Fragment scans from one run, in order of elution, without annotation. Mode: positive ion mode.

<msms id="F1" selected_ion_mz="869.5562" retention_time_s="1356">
<moz>459.2173 460.2243 473.2327 474.2400 487.2486 488.2509 533.2543 591.2600 593.2744 869.5555</moz>
<int>18 19 19 14 56 14 13 22 26 100</int>
</msms>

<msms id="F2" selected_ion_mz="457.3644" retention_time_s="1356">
<moz>455.3936 457.3641</moz>
<int>7 100</int>
</msms>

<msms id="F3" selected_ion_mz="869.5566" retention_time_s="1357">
<moz>445.2368 459.2165 460.2237 473.2320 474.2374 487.2482 488.2521 591.2595 593.2750 869.5563</moz>
<int>12 16 15 17 13 47 19 16 21 100</int>
</msms>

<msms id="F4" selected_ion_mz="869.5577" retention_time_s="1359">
<moz>445.2372 459.2180 460.2238 473.2325 474.2387 487.2489 488.2532 591.2593 593.2752 869.5567</moz>
<int>10 15 11 15 12 44 16 18 19 100</int>
</msms>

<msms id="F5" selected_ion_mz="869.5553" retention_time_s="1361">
<moz>459.2178 459.2538 460.2242 473.2331 487.2486 488.2527 531.2383 591.2597 593.2744 869.5561</moz>
<int>15 11 13 17 50 17 12 19 16 100</int>
</msms>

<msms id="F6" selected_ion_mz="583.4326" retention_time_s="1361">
<moz>583.4325</moz>
<int>100</int>
</msms>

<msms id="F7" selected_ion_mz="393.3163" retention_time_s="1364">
<moz>324.2461 325.2504 326.2511 393.3158</moz>
<int>100 24 6 70</int>
</msms>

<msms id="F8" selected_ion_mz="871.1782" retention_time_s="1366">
<moz>459.2161 460.2225 473.2319 474.2381 487.2473 488.2515 591.2587 593.2734 869.5555 871.1779</moz>
<int>17 14 19 13 55 25 22 14 100 20</int>
</msms>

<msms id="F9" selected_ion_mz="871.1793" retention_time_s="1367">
<moz>445.2369 459.2171 473.2319 474.2388 487.2489 488.2519 591.2599 593.2742 869.5564 871.1802</moz>
<int>13 18 20 15 57 24 24 14 100 25</int>
</msms>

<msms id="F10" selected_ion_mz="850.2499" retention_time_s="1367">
<moz>73.0468 207.0324 266.9987 281.0511 299.0618 341.0179 355.0699 356.0705 371.1015 429.0882</moz>
<int>65 31 34 50 20 24 100 32 41 28</int>
</msms>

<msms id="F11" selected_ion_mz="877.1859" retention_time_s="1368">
<moz>359.0564 433.0762 434.0767 467.1022 468.1020 541.1199 542.1214 543.1192 615.1389 875.1757</moz>
<int>45 35 12 31 15 100 51 25 12 16</int>
</msms>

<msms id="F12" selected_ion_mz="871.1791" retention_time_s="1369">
<moz>444.2296 445.2357 459.2169 459.2525 473.2319 487.2483 488.2513 591.2590 869.5553 871.1797</moz>
<int>15 15 17 14 23 61 26 25 100 18</int>
</msms>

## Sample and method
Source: Pseudo-nitzschia multistriata
Mass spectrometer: Bruker Daltonics maXis series
Run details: material: cell pellet endo-metabolites; medium: artificial sea water
Title: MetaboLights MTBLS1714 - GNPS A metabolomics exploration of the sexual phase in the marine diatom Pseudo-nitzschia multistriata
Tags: GNPS Metabolomics MetaboLights
